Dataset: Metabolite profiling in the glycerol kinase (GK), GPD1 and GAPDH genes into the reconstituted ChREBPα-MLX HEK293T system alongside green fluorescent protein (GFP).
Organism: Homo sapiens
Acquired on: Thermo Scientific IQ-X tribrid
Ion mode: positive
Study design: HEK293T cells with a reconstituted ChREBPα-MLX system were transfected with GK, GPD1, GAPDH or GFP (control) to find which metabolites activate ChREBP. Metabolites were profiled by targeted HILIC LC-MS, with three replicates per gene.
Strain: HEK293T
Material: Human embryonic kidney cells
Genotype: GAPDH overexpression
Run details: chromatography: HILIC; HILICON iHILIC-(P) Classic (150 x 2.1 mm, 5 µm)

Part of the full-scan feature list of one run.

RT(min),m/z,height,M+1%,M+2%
1.69,337.164,1.9e5,-,-
1.69,369.227,1.8e5,-,-
1.69,353.232,1.8e5,-,-
1.69,383.243,1.8e5,-,-
1.69,223.169,1.7e5,-,-
1.69,263.164,1.7e5,-,-
1.69,328.176,1.7e5,-,-
1.69,381.227,1.6e5,-,-
1.69,356.207,1.6e5,-,-
1.69,372.202,1.6e5,-,-
1.69,379.212,1.5e5,-,-
1.69,321.206,1.5e5,-,-
1.69,365.232,1.4e5,-,-
1.69,824.557,1.4e5,-,-
1.69,402.249,1.3e5,-,-
1.69,358.186,1.3e5,-,-
1.69,291.196,1.1e5,-,-
1.69,241.180,1.1e5,-,-
1.71,316.176,6.1e5,-,-
1.71,225.112,5.9e5,-,-
1.71,211.097,5.6e5,-,-
1.71,244.154,5.4e5,-,-
1.71,814.631,5.2e5,49,-
1.71,163.133,4.8e5,-,-
1.71,330.191,4.6e5,-,-
1.71,181.122,4.2e5,-,-
1.71,281.138,4.1e5,-,-
1.71,314.160,3.8e5,-,-
1.71,87.399,3.7e5,-,-
1.71,299.186,3.6e5,-,-
1.71,323.185,3.5e5,-,-
1.71,316.212,3.2e5,-,-
1.71,325.164,3.2e5,-,-
1.71,339.180,2.8e5,-,-
1.71,239.164,2.8e5,-,-
1.71,87.401,2.6e5,-,-
1.71,337.201,2.4e5,-,-
1.71,221.117,2.4e5,-,-
1.71,314.196,2.3e5,-,-
1.71,804.553,2.2e5,-,-
1.71,212.165,2.2e5,-,-
1.71,353.196,2.1e5,-,-
1.71,307.154,2.1e5,-,-
1.71,242.139,2.1e5,-,-
1.71,800.616,2.1e5,-,-
1.71,355.212,2.1e5,-,-
1.71,221.154,2.0e5,-,-
1.71,360.202,2.0e5,-,-
1.71,293.138,1.9e5,-,-
1.71,111.044,1.9e5,-,-
1.71,257.175,1.8e5,-,-
1.71,388.233,1.8e5,-,-
1.71,343.212,1.6e5,-,-
1.71,290.196,1.6e5,-,-
1.71,191.107,1.6e5,-,-
1.71,432.259,1.6e5,-,-
1.71,343.175,1.3e5,-,-
1.71,284.186,1.2e5,-,-
1.74,297.170,6.1e5,22,-
1.74,311.185,6.1e5,20,-
1.74,328.223,5.3e5,-,-
1.74,265.143,5.1e5,-,-
1.74,167.107,4.9e5,-,-
1.74,225.149,4.9e5,-,-
1.74,84.510,4.8e5,-,-
1.74,84.285,4.1e5,-,-
1.74,374.218,3.9e5,-,-
1.74,279.159,3.7e5,-,-
1.74,235.133,3.6e5,-,-
1.74,113.060,3.6e5,-,-
1.74,81.506,3.5e5,-,-
1.74,123.117,3.3e5,-,-
1.74,84.287,3.1e5,-,-
1.74,125.096,3.0e5,-,-
1.74,84.620,2.9e5,-,-
1.74,346.186,2.9e5,-,-
1.74,249.149,2.9e5,-,-
1.74,183.137,2.7e5,-,-
1.74,346.223,2.6e5,-,-
1.74,429.249,2.6e5,-,-
1.74,184.073,2.6e5,-,-
1.74,297.133,2.5e5,-,-
1.74,360.238,2.3e5,-,-
1.74,327.217,2.3e5,-,-
1.74,798.540,2.3e5,-,-
1.74,84.622,2.1e5,-,-
1.74,265.180,2.1e5,-,-
1.74,165.127,2.0e5,-,-
1.74,230.139,1.9e5,-,-
1.74,175.112,1.8e5,-,-
1.74,199.133,1.8e5,-,-
1.74,147.117,1.5e5,-,-
1.74,189.127,1.4e5,-,-
1.74,222.113,1.4e5,-,-
1.74,228.196,1.3e5,-,-
1.74,390.213,1.3e5,-,-
1.74,397.222,1.3e5,-,-
1.74,355.175,1.3e5,-,-
1.74,418.244,1.2e5,-,-
1.74,329.232,1.2e5,-,-
1.74,404.229,1.2e5,-,-
1.74,197.154,1.1e5,-,-
1.74,143.107,1.1e5,-,-
1.74,388.197,1.0e5,-,-
1.74,344.171,9.8e4,-,-
1.74,252.131,9.7e4,-,-
1.74,247.133,8.8e4,-,-
1.76,315.180,5.9e5,-,-
1.76,243.123,5.8e5,-,-
1.76,195.102,4.9e5,-,-
1.76,205.122,4.9e5,-,-
1.76,207.138,3.9e5,-,-
1.76,341.196,3.8e5,-,-
1.76,327.180,3.7e5,-,-
1.76,299.149,3.6e5,-,-
1.76,169.122,3.5e5,-,-
1.76,770.510,3.3e5,-,-
1.76,750.564,3.3e5,-,-
1.76,151.112,3.1e5,-,-
1.76,376.234,2.8e5,-,-
1.76,728.522,2.7e5,-,-
1.76,260.186,2.4e5,-,-
1.76,107.086,2.4e5,-,-
1.76,311.149,2.2e5,-,-
1.76,357.191,1.7e5,-,-
1.76,149.096,1.7e5,-,-
1.76,796.525,1.6e5,-,-
1.76,320.171,1.6e5,-,-
1.76,390.249,1.5e5,-,-
1.76,204.123,1.5e5,-,-
1.76,306.191,1.4e5,-,-
1.76,369.190,1.3e5,-,-
1.76,383.206,1.3e5,-,-
1.76,233.154,1.3e5,-,-
1.76,193.086,1.2e5,-,-
1.76,187.112,1.2e5,-,-
1.76,329.160,1.1e5,-,-
1.76,399.238,1.1e5,-,-
1.76,367.174,1.0e5,-,-
1.76,137.060,1.0e5,-,-
1.76,395.206,9.9e4,-,-
1.76,256.163,9.3e4,-,-
1.76,317.160,8.3e4,-,-
1.79,301.165,6.1e5,-,-
1.79,157.086,5.9e5,-,-
1.79,313.165,5.0e5,-,-
1.79,109.101,4.5e5,-,-
1.79,209.154,4.0e5,-,-
1.79,279.094,3.7e5,-,-
1.79,273.169,3.6e5,-,-
1.79,215.091,3.2e5,-,-
1.79,237.112,3.0e5,-,-
1.79,227.091,2.9e5,-,-
1.79,748.548,2.9e5,-,-
1.79,99.044,2.7e5,-,-
1.79,341.159,2.3e5,-,-
1.79,323.148,2.1e5,-,-
1.79,219.138,1.9e5,-,-
1.79,125.060,1.9e5,-,-
1.79,262.129,1.7e5,-,-
1.79,381.190,1.7e5,-,-
1.79,153.127,1.5e5,-,-
1.79,385.222,1.4e5,-,-
1.79,133.101,1.4e5,-,-
1.79,191.143,1.2e5,-,-
1.79,233.117,1.2e5,-,-
1.79,359.207,1.2e5,-,-
1.79,159.117,1.2e5,-,-
1.79,161.096,1.2e5,-,-
1.79,127.112,1.1e5,-,-
1.79,161.133,1.1e5,-,-
1.79,371.207,1.1e5,-,-
1.79,238.152,9.7e4,-,-
1.81,139.112,5.7e5,-,-
1.81,278.160,5.6e5,-,-
1.81,215.128,5.4e5,-,-
1.81,237.133,5.3e5,-,-
1.81,213.149,5.0e5,-,-
1.81,227.164,4.3e5,-,-
1.81,273.091,4.2e5,-,-
1.81,273.133,4.0e5,-,-
1.81,199.097,4.0e5,-,-
1.81,181.086,3.7e5,-,-
1.81,177.127,3.0e5,-,-
1.81,190.053,3.0e5,-,-
1.81,287.186,2.7e5,-,-
1.81,650.440,2.4e5,-,-
1.81,151.075,2.4e5,-,-
1.81,261.133,2.4e5,-,-
1.81,246.134,2.2e5,-,-
1.81,311.090,2.2e5,-,-
1.81,232.154,2.2e5,-,-
1.81,298.186,2.2e5,-,-
1.81,217.155,2.2e5,-,-
1.81,135.117,2.1e5,-,-
1.81,119.086,1.7e5,-,-
1.81,289.201,1.6e5,-,-
1.81,87.044,1.5e5,-,-
1.81,135.080,1.5e5,-,-
1.81,113.096,1.4e5,-,-
1.81,93.070,1.4e5,-,-
1.81,259.118,1.1e5,-,-
1.81,81.070,7.9e4,-,-
1.83,180.102,6.1e5,-,-
1.83,201.112,5.5e5,-,-
1.83,109.065,5.3e5,-,-
1.83,466.330,4.7e5,-,-
1.83,101.060,3.7e5,-,-
1.83,185.117,3.5e5,-,-
1.83,331.176,3.1e5,-,-
1.83,332.164,2.8e5,-,-
1.83,127.075,2.7e5,-,-
1.83,173.117,2.7e5,-,-
1.83,362.218,2.6e5,-,-
1.83,334.186,2.5e5,-,-
1.83,275.149,2.4e5,-,-
1.83,198.149,2.4e5,-,-
1.83,187.097,2.2e5,-,-
1.83,231.159,2.2e5,-,-
1.83,514.288,2.2e5,-,-
1.83,186.058,2.0e5,-,-
1.83,317.196,2.0e5,-,-
1.83,228.123,1.8e5,-,-
1.83,253.165,1.6e5,-,-
1.83,99.080,1.6e5,-,-
1.83,334.223,1.4e5,-,-
1.83,446.260,1.1e5,-,-
1.83,236.128,9.8e4,-,-
1.83,305.233,9.7e4,-,-
1.83,173.081,7.9e4,-,-
1.83,305.196,7.4e4,-,-
1.86,162.058,5.7e5,-,-
1.86,526.294,3.5e5,-,-
1.86,261.170,3.4e5,-,-
1.86,167.070,3.3e5,-,-
1.86,402.234,2.4e5,-,-
1.86,202.108,2.4e5,-,-
1.86,312.166,2.0e5,-,-
1.86,528.309,2.0e5,-,-
1.86,385.245,1.8e5,-,-
1.86,689.560,1.7e5,-,-
1.86,127.056,1.6e5,-,-
1.86,345.191,1.5e5,-,-
1.86,97.101,1.2e5,-,-
1.86,117.055,1.2e5,-,-
1.86,295.166,1.1e5,-,-
1.86,303.180,1.1e5,-,-
1.86,303.217,9.6e4,-,-
1.86,129.055,7.5e4,-,-
1.86,274.176,7.3e4,-,-
1.88,268.176,6.0e5,-,-
1.88,675.544,4.7e5,40,-
1.88,259.170,2.5e5,-,-
1.88,117.091,2.3e5,-,-
1.88,314.208,1.7e5,-,-
1.88,232.118,1.5e5,-,-
1.88,278.196,1.4e5,-,-
1.88,131.070,1.3e5,-,-
1.88,172.133,1.1e5,-,-
1.88,171.065,1.1e5,-,-
1.91,223.154,4.1e5,-,-
1.91,156.138,3.0e5,-,-
1.91,163.112,2.7e5,-,-
1.91,302.171,2.4e5,-,-
1.91,476.307,2.1e5,-,-
1.91,213.124,1.1e5,-,-
1.91,200.128,9.7e4,-,-
1.91,206.085,6.0e4,-,-
1.93,358.208,5.8e5,-,-
1.93,203.139,4.4e5,-,-
1.93,432.281,4.0e5,-,-
1.93,188.128,2.9e5,-,-
1.93,428.374,1.8e5,-,-
1.93,296.116,1.3e5,-,-
1.93,279.144,1.3e5,-,-
1.93,158.118,8.7e4,-,-
1.93,203.128,6.7e4,-,-
1.93,212.128,4.5e4,-,-
1.96,192.069,5.2e5,-,-
1.96,263.139,4.9e5,-,-
1.96,202.086,3.5e5,-,-
1.96,368.230,1.5e5,-,-
1.96,313.105,1.5e5,-,-
1.96,294.155,1.3e5,-,-
1.96,233.095,1.2e5,-,-
1.96,244.118,1.1e5,-,-
1.96,247.154,1.0e5,-,-
1.96,371.229,8.8e4,-,-
1.96,174.058,8.4e4,-,-
1.96,239.106,7.0e4,-,-
1.96,102.066,4.6e4,-,-
1.98,452.278,5.5e5,-,-
1.98,506.361,4.7e5,26,-
1.98,209.138,4.6e5,-,-
1.98,83.060,3.9e5,-,-
1.98,436.355,3.8e5,-,-
1.98,426.358,2.5e5,-,-
1.98,184.133,2.5e5,-,-
1.98,186.112,2.3e5,-,-
1.98,306.155,2.2e5,-,-
1.98,176.092,2.1e5,-,-
1.98,198.113,2.0e5,-,-
1.98,572.371,1.7e5,-,-
1.98,332.182,1.4e5,-,-
1.98,328.161,1.4e5,-,-
1.98,194.048,1.3e5,-,-
1.98,189.123,1.2e5,-,-
1.98,216.069,1.2e5,-,-
1.98,328.187,1.2e5,-,-
1.98,360.192,9.9e4,-,-
1.98,152.107,9.9e4,-,-
1.98,182.190,7.2e4,-,-
1.98,226.144,6.8e4,-,-
1.98,168.102,6.4e4,-,-
1.98,364.197,4.6e4,-,-
1.98,109.076,4.4e4,-,-
2.01,400.343,4.8e5,-,-
2.01,201.112,4.7e5,-,-
2.01,210.076,3.1e5,-,-
2.01,321.131,2.9e5,-,-
2.01,166.086,2.9e5,-,-
2.01,568.340,2.3e5,-,-
2.01,440.314,2.2e5,-,-
2.01,570.355,1.7e5,-,-
2.01,376.154,1.7e5,-,-
2.01,340.197,1.6e5,-,-
2.01,136.076,1.3e5,-,-
2.01,202.144,1.3e5,-,-
2.01,220.064,1.0e5,-,-
2.01,306.137,9.7e4,-,-
2.01,251.113,8.3e4,-,-
2.01,318.148,7.7e4,-,-
2.01,288.127,7.5e4,-,-
2.01,403.219,5.6e4,-,-
2.01,83.049,5.0e4,-,-
2.01,261.144,4.6e4,-,-
2.03,546.354,3.9e5,32,-
2.03,398.327,1.7e5,-,-
2.03,163.097,1.1e5,-,-
2.03,536.372,1.0e5,-,-
2.03,144.102,7.1e4,-,-
2.03,205.143,5.0e4,-,-
2.06,560.312,5.9e5,24,-
2.06,510.356,4.0e5,-,-
2.06,209.102,3.7e5,-,-
2.06,330.203,2.0e5,-,-
2.06,203.049,1.5e5,-,-
2.06,335.111,1.4e5,-,-
2.06,248.149,1.1e5,-,-
2.06,138.055,1.1e5,-,-
2.06,319.137,1.0e5,-,-
2.06,344.182,9.2e4,-,-
2.06,275.106,6.3e4,-,-
2.06,245.175,5.5e4,-,-
2.06,200.092,5.1e4,-,-
2.06,300.165,5.1e4,-,-
2.06,263.185,4.9e4,-,-
2.08,520.340,6.1e5,29,-
2.08,372.311,6.1e5,22,-
2.08,296.171,5.5e5,-,-
2.08,282.279,4.0e5,20,-
2.08,508.340,3.0e5,33,-
2.08,223.108,9.9e4,-,-
2.08,117.102,5.1e4,-,-
2.08,184.074,3.3e4,-,-
2.11,107.070,6.2e5,-,-
2.11,518.322,5.9e5,27,-
2.11,438.251,5.6e5,-,-
2.11,240.181,3.7e5,-,-
2.11,114.091,3.2e5,-,-
2.11,174.113,2.9e5,-,-
2.11,131.016,9.9e4,-,-
2.11,102.037,8.5e4,-,-
2.11,424.364,3.6e4,-,-
2.13,150.055,3.6e5,-,-
2.13,124.076,2.9e5,-,-
2.13,184.097,2.5e5,-,-
2.13,298.274,2.3e5,-,-
2.13,81.045,2.3e5,-,-
2.13,532.280,2.2e5,-,-
2.13,516.306,2.1e5,-,-
2.13,182.081,1.8e5,-,-
2.13,252.090,1.4e5,-,-
2.13,504.343,1.3e5,-,-
2.13,224.059,1.2e5,-,-
2.13,98.060,1.1e5,-,-
2.13,162.076,9.8e4,-,-
2.13,206.048,9.4e4,-,-
2.13,411.359,9.2e4,-,-
2.13,233.138,9.0e4,-,-
2.13,102.055,8.8e4,-,-
2.13,280.264,8.5e4,-,-
2.13,235.076,7.8e4,-,-
2.13,250.165,6.1e4,-,-
2.13,175.097,5.2e4,-,-
2.13,358.197,5.0e4,-,-
2.13,345.213,4.7e4,-,-
2.16,285.091,3.7e5,-,-
2.16,233.150,3.4e5,-,-
2.16,277.118,2.8e5,-,-
